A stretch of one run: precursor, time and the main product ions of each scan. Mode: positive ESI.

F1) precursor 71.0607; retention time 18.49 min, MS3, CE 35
71.0608(999)
56.0372(662)
55.0295(591)

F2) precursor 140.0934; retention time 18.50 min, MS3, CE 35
140.0940(999)
134.1102(740)
113.5491(696)
71.0611(686)
55.6077(665)

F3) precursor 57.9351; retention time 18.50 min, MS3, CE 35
57.9351(999)
53.2275(344)

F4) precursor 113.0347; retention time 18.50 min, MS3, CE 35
81.9627(999)
60.0394(972)
64.0534(939)

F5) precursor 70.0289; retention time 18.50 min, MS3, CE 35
60.9263(999)

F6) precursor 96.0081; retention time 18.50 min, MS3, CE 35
72.4391(999)
80.8694(999)
52.5381(936)
56.4397(800)

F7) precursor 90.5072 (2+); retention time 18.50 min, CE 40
57.9351(999)
72.0809(988)
115.9645(687)
56.9652(537)
116.9723(429)
133.9751(378)
178.2826(278)
97.0104(208)
99.5131(140)
125.9734(128)
135.5148(119)
130.1789(119)
115.3425(118)
60.0806(117)

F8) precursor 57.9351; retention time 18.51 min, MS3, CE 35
56.2791(999)
50.0102(921)
51.0635(898)
56.2282(879)
56.1904(864)
50.1470(812)
51.1413(803)
54.4501(801)

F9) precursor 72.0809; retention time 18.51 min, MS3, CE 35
59.0954(999)

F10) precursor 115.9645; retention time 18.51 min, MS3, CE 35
74.9377(999)
57.9349(967)
91.1206(883)
95.9725(790)
52.8060(715)

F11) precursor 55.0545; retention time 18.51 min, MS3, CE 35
51.3375(999)
52.0431(836)
51.4705(825)

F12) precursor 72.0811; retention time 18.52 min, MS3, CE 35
72.0813(999)
57.0576(376)
61.6524(293)

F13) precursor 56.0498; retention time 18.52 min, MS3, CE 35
51.4939(999)
50.3524(977)
52.3715(945)
52.1303(890)
53.5502(829)

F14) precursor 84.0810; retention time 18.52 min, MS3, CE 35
84.0810(999)
56.0497(604)
55.0545(79)
82.0652(70)

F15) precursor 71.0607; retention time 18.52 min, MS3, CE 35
71.0605(999)
56.0374(469)

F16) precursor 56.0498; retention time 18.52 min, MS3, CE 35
53.4610(999)
53.3286(751)
53.0631(746)

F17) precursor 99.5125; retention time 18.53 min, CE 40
57.0452(999)
82.0776(730)
55.0548(727)

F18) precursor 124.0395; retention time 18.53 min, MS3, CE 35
124.0393(999)
80.0500(431)
78.0341(254)

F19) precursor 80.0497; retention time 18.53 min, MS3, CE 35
80.0496(999)
53.0389(177)

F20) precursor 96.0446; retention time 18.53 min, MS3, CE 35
96.0448(999)
78.0342(262)

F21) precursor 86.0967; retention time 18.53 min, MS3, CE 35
65.2824(999)
53.3414(899)
70.4691(821)

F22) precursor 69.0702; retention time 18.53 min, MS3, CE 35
53.9916(999)
59.2658(841)
51.3883(841)
54.8960(757)
66.6128(747)
60.9024(733)
61.8588(724)
52.4093(722)
65.5874(708)
54.0596(685)
51.7035(682)
50.2929(655)
56.5271(655)
59.2729(634)

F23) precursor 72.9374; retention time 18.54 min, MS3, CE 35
64.4250(999)
62.4462(905)
69.4462(868)
53.9374(859)
50.5650(844)
56.9842(823)
50.0809(821)
70.2711(794)
62.8591(791)
66.5553(772)
62.6463(767)
53.6708(725)

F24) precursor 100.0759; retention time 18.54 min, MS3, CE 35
100.0760(999)
56.0498(420)
52.8831(149)

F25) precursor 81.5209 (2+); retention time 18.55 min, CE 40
56.9650(999)
58.5049(606)
67.5101(264)
53.0389(129)
79.0546(74)
76.5155(61)
112.3182(59)
74.6156(58)

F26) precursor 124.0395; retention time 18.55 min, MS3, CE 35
124.0395(999)
80.0500(554)
78.0345(321)
96.0451(144)
77.2864(129)
83.0602(126)
93.4415(120)
79.0693(102)
59.2332(99)

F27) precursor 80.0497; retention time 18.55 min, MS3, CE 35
80.0496(999)
53.0390(161)
64.5199(50)

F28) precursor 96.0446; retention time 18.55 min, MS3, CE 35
96.0445(999)
78.0343(210)
68.0498(126)
56.4844(87)
51.7729(83)

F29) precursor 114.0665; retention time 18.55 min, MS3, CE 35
60.9283(999)
67.9018(899)
57.4856(890)
95.5006(858)
52.5084(852)
79.1987(851)
73.6556(849)
104.7842(841)
61.1191(833)
99.2063(832)
65.8732(827)
53.9799(817)
81.2418(813)
94.2955(806)

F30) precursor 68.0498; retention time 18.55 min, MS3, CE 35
57.9160(999)
50.7707(963)
56.6970(939)
53.9081(935)
65.3141(913)
57.5361(871)
56.9114(796)

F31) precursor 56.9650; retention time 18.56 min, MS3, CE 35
56.9653(999)
55.3469(431)

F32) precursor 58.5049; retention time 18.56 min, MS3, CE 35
52.3194(999)
53.5437(780)
52.9518(685)
53.6101(679)
55.0132(675)

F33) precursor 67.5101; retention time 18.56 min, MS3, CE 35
59.1840(999)
51.7074(992)
55.3409(955)
53.3642(906)
53.8316(890)
61.2381(867)
60.5085(860)
53.9903(857)
56.5143(760)
61.7398(752)
52.2288(713)

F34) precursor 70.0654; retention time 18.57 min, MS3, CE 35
70.0652(999)
66.7562(84)
54.0671(77)

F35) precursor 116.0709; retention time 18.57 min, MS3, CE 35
85.0251(999)
98.0137(998)
72.4827(942)
100.0416(939)
62.4041(933)
61.4342(896)
70.2956(893)
69.4861(878)
54.3038(875)
103.9713(873)
64.9539(867)
75.0361(867)
63.4352(864)
97.7427(846)

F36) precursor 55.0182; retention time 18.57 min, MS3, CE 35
52.6853(999)
53.0041(989)
51.0164(842)
51.7207(786)

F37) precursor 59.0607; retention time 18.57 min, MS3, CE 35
50.2163(999)
50.7462(861)
52.2716(820)
56.5014(791)

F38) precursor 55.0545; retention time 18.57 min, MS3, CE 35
51.0937(999)
51.6562(992)
52.9133(853)

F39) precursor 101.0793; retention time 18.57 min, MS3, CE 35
62.8686(999)

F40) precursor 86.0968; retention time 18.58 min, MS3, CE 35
81.4813(999)

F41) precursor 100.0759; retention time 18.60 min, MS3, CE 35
100.0759(999)
56.0499(326)
60.3251(190)

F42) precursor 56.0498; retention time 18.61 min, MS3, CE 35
56.0499(999)
50.3839(814)

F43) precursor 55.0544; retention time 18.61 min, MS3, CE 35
53.4899(999)
50.0759(981)
52.7984(967)
51.6638(949)
53.0165(946)
53.4468(873)

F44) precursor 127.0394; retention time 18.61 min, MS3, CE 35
127.0394(999)
107.3016(229)

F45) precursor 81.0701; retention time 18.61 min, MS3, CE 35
58.6535(999)
79.1735(971)
76.5022(968)
72.5124(965)
68.1851(926)
64.3795(886)
71.7408(869)
72.7839(846)
63.8800(838)
66.5376(835)
56.6275(826)
65.3488(766)
60.3250(765)
75.3038(759)

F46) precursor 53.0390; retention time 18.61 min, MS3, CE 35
51.4260(999)

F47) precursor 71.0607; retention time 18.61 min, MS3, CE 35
71.0607(999)
56.0374(443)
55.0295(441)

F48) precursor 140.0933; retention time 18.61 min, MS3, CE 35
71.0610(999)
91.0511(873)

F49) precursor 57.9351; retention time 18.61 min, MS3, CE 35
57.9347(999)
56.7814(466)

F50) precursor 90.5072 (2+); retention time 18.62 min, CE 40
57.9351(999)
115.9644(775)
72.0810(616)
116.9720(472)
97.0098(457)
56.9652(300)
133.9748(216)
178.2750(183)
58.7991(139)
75.9324(130)
128.7726(130)
88.3164(129)
103.4928(126)
54.6575(112)

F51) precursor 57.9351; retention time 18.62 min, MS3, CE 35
53.4588(999)
53.6970(878)
50.4997(760)
50.3074(725)

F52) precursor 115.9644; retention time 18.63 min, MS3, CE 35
69.2380(999)
74.9378(981)
73.3836(899)
79.2463(821)

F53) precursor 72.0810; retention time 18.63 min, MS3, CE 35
52.0894(999)
68.2904(979)
52.2761(861)
60.5410(856)
66.0498(837)
59.1708(834)
55.6868(816)
63.9074(816)
57.8542(790)
61.1940(763)
52.6504(761)
55.2849(742)
69.2270(739)
58.7014(692)

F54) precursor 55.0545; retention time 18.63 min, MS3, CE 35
55.0548(999)
51.9428(986)
51.1845(968)
50.7605(833)
52.7171(758)
51.0347(743)

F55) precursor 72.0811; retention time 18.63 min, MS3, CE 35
72.0812(999)
57.0581(414)
55.0541(255)
52.9114(214)

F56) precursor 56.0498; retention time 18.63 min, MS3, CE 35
55.5028(999)

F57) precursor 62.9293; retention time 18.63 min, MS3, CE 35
62.9294(999)
52.8696(409)

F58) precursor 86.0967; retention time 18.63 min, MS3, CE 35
86.0965(999)
71.1823(400)
60.4526(365)
79.1694(342)

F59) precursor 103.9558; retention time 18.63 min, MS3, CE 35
62.9298(999)
54.3349(917)

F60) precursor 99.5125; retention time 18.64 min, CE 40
57.4469(999)
79.8503(937)
63.1840(901)
67.6324(823)
81.3537(803)
51.6044(786)
59.6821(785)
92.4310(749)

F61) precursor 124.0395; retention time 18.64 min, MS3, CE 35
124.0396(999)
80.0497(404)
78.0342(266)
96.0448(190)
83.0607(135)
102.5869(101)
61.8186(94)

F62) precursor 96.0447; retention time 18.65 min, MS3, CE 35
96.0448(999)
78.0345(141)

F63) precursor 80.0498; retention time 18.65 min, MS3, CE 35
80.0498(999)
53.0391(159)
59.3322(41)

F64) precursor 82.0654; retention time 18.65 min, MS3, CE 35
55.0550(999)
66.7025(603)
51.2362(557)
50.3039(555)
60.5095(544)
74.4550(518)
67.6718(516)
67.0132(514)
57.1116(501)
65.8805(497)
53.4818(484)
52.8034(449)
51.2570(424)

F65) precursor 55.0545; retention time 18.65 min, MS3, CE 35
51.1398(999)
53.2182(777)
50.5283(776)
50.6656(655)

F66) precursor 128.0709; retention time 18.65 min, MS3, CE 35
58.7721(999)
75.4806(943)
92.6400(934)
103.9566(894)

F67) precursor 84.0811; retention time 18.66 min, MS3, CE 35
84.0810(999)
56.0497(626)
55.0545(65)
51.7970(46)
69.0577(43)
52.1535(40)

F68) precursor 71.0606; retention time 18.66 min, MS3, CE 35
71.0608(999)
55.0295(712)
56.0372(630)
50.4026(356)
69.4442(323)

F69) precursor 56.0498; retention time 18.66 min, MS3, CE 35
53.9246(999)
50.6703(879)
50.8135(844)

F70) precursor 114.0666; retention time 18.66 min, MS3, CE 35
58.5199(999)
63.6551(996)

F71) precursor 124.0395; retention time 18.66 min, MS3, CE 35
124.0391(999)
80.0498(443)
78.0343(233)
96.0449(127)
61.4580(91)
59.1040(87)

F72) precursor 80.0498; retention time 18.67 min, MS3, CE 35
80.0497(999)
53.0388(184)
52.9585(40)

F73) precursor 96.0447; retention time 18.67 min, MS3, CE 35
96.0448(999)
78.0338(172)
68.0496(141)

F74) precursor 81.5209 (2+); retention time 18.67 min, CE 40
56.9651(999)
76.5156(346)
85.5207(270)
88.0235(123)
99.5315(101)
53.0389(89)
79.0546(77)
97.0287(60)
54.0340(57)
55.0223(56)
86.9139(55)
127.1428(54)
59.4668(51)
75.2897(46)

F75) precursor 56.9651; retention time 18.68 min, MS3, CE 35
56.9652(999)

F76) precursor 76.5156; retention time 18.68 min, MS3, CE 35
67.1548(999)
71.4103(968)
63.8171(944)
62.6705(918)
51.5991(908)
55.9783(907)
66.7541(890)
62.0921(889)
67.3515(878)
56.9629(856)
62.5932(855)
71.5131(852)
59.5038(843)
74.3369(838)

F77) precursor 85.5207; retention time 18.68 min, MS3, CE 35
61.3286(999)
70.4421(961)
55.1501(828)

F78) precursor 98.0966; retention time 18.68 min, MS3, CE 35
98.0965(999)
70.0653(540)
73.2412(384)

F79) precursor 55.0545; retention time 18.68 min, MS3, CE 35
50.9162(999)

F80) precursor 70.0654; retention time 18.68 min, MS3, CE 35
65.6570(999)
51.2265(953)
56.3079(861)
66.7857(859)
50.5767(853)
56.2572(806)
67.1680(802)
67.3326(795)
58.4224(785)

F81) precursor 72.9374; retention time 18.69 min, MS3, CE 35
72.4251(999)

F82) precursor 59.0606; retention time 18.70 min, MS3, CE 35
54.6529(999)
51.6418(799)

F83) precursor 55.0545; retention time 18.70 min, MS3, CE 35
51.6811(999)
53.5265(993)
52.0212(961)
53.1953(936)

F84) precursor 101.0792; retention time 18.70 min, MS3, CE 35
90.4375(999)
61.7193(875)
73.8584(864)
50.5152(852)
71.3024(848)
95.9926(807)
73.4426(793)
59.4884(792)
53.8486(781)
50.9248(779)
82.0318(730)
61.5833(720)
97.3683(714)
58.7713(708)

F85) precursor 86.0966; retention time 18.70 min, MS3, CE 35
63.8086(999)
66.6151(952)
53.5468(921)
57.2117(896)
64.3912(873)
70.6566(860)
75.6355(859)
50.8595(829)
78.7313(821)
76.4250(819)
80.8565(804)
59.3126(798)
52.7531(788)
70.2222(766)

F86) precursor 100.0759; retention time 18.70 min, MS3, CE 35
100.0753(999)
56.0497(380)
76.7206(164)
97.9115(140)
57.0010(136)

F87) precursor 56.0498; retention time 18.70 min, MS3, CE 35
56.0498(999)
51.2411(586)
54.3460(564)
50.6721(505)
52.2431(455)

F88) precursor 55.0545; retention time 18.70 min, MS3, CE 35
51.4664(999)
52.1718(939)
50.6884(732)
53.3763(698)

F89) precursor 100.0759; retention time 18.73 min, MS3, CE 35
100.0758(999)
56.0498(541)
59.0093(215)

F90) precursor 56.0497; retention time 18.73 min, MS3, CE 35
56.0500(999)

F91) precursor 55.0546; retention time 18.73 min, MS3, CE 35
52.4371(999)
50.1188(887)
51.5387(853)

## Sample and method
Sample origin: Homo sapiens
Acquired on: Thermo Fusion Tribrid Orbitrap
Material: feces
Extract: 80% methanol with 0.1% formic acid
This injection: chromatography: Reversed phase; BEH C18 column (2.1 × 100 mm, 1.7 µm particle size; ); treatment: defined diet
Dataset: Global profiling for human feces
